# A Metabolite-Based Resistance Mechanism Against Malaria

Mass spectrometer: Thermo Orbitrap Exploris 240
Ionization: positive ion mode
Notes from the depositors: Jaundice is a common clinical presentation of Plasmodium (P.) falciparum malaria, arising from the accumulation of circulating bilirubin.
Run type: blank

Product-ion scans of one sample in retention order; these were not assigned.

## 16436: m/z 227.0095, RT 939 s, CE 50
Product m/z: 51.3461 64.5237 76.2751 81.8886 88.6927 176.4153 199.7296
Int.: 777 999 812 933 768 866 908

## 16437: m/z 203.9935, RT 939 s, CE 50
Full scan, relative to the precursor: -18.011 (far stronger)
Product m/z: 47.4829 105.0503 108.2797 186.9040
Int.: 771 999 715 845

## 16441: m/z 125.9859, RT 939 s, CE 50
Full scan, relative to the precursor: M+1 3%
Product m/z: 52.2617 61.1854 68.6423 84.8143 84.9596 102.7767
Int.: 564 579 531 550 999 595

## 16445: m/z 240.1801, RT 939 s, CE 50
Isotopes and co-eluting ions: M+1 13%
Product m/z: 50.9837 68.3538 78.2550 80.2539 81.5249 102.1270 171.1066
Int.: 862 883 911 999 806 904 881

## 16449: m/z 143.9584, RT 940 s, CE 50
Product m/z: 68.8038 72.0807 91.1217
Int.: 381 999 380

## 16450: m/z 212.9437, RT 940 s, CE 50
Product m/z: 58.1196 113.2220 155.3549 189.2432
Int.: 841 885 972 999

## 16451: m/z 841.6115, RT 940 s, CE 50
Product m/z: 447.7088 449.3377 455.5905 501.7967 549.3795 582.3384 590.3105 656.4354 698.3463 708.8345
Int.: 729 812 848 999 723 830 747 824 877 727

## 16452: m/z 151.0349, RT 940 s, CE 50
Product m/z: 40.7707 42.0338 42.5393 43.2265 45.0335 48.1086 58.0951 95.7477 139.9022
Int.: 192 374 224 215 999 237 216 209 249

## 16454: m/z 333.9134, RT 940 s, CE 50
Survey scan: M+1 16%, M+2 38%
Product m/z: 77.9325 82.0916 91.0545 92.0576 103.1402 208.0146
Int.: 388 325 999 491 347 373

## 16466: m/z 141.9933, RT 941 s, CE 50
Product m/z: 42.0045 93.0908 100.9669 118.9673
Int.: 417 424 766 999

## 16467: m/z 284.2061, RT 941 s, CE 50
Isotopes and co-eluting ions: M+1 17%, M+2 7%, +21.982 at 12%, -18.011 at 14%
Product m/z: 53.5230 124.8847 129.4889 221.8085
Int.: 999 794 937 866

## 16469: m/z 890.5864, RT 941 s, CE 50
Product m/z: 407.1840 417.8517 488.1926 493.7894 556.4410 569.6480 645.5940 741.1304 757.5367 773.0846
Int.: 988 886 964 999 907 967 925 977 907 901

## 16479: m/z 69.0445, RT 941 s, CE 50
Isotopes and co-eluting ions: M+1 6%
Product m/z: 41.3089 41.7564 48.2095 56.9751 58.0450 58.2411 62.3770 64.6634 64.7935 69.0447
Int.: 85 84 84 90 94 86 85 81 83 999

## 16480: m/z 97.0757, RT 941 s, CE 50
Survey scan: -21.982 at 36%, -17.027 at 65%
Product m/z: 55.9814 97.0759
Int.: 112 999

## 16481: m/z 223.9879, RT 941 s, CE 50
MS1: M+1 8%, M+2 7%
Product m/z: 50.5602 78.8585 79.4723 83.3814
Int.: 888 774 999 761

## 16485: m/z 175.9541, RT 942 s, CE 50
Product m/z: 94.0842 166.4722
Int.: 999 990

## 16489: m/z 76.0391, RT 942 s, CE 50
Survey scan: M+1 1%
Product m/z: 42.2308 42.8440 42.9315 43.5789 49.0317 49.9972 51.1054 76.0393
Int.: 412 476 433 457 570 507 477 999

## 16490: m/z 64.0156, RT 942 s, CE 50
Product m/z: 42.7605 58.6146 60.7074 64.0156
Int.: 776 806 759 999

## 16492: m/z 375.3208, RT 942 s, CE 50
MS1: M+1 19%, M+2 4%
Product m/z: 56.5083 58.9364 65.4738 95.2521 108.5237 213.7178
Int.: 880 928 845 999 874 944

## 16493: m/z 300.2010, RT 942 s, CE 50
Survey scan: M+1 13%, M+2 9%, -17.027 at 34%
Product m/z: 89.0599 108.1433 118.4442
Int.: 999 793 850

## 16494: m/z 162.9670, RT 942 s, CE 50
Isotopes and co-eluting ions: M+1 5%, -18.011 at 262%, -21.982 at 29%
Product m/z: 40.5527 44.6083 45.1433 53.7180 57.7144 60.4573 116.3451 137.6281 147.6523
Int.: 844 693 809 807 761 851 760 831 999

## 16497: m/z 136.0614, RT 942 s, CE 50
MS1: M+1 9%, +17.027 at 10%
Product m/z: 48.8223 57.1199 66.3958 86.6843 93.1101 101.0023 107.6213 136.0617
Int.: 144 137 117 113 112 146 120 999

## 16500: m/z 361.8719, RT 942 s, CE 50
Product m/z: 52.5610 55.4116 78.9893 122.2729 228.4202 245.7628 275.7673
Int.: 861 853 999 728 862 828 895

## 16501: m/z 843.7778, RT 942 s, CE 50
Product m/z: 110.0713 116.6304 126.4160 143.4778 239.3203 308.4019 429.2858
Int.: 999 346 352 424 314 312 363

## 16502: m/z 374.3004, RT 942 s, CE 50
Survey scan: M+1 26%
Product m/z: 76.0125 80.8800 134.9422 212.8184 269.1081 369.9725
Int.: 999 898 846 920 874 899

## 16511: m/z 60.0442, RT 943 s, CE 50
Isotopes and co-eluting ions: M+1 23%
Product m/z: 42.0338 43.0178 60.0443
Int.: 16 367 999

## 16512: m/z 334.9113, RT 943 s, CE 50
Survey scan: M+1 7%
Product m/z: 55.9885 55.9919 118.8729 187.8607
Int.: 999 803 895 844

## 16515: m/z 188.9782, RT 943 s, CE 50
Product m/z: 46.3423 57.5301 113.9781 146.0766 150.3025 171.2683 175.5128
Int.: 823 771 820 999 883 920 834

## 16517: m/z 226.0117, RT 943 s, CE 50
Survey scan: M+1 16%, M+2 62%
Product m/z: 56.6775 83.5179 89.3247 91.5420 93.6224 103.7856 169.4820 199.0430
Int.: 931 999 808 931 819 931 982 888

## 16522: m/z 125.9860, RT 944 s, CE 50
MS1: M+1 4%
Product m/z: 41.5558 42.6543 48.5798 53.0290 60.4161 78.9314
Int.: 987 963 871 999 884 974
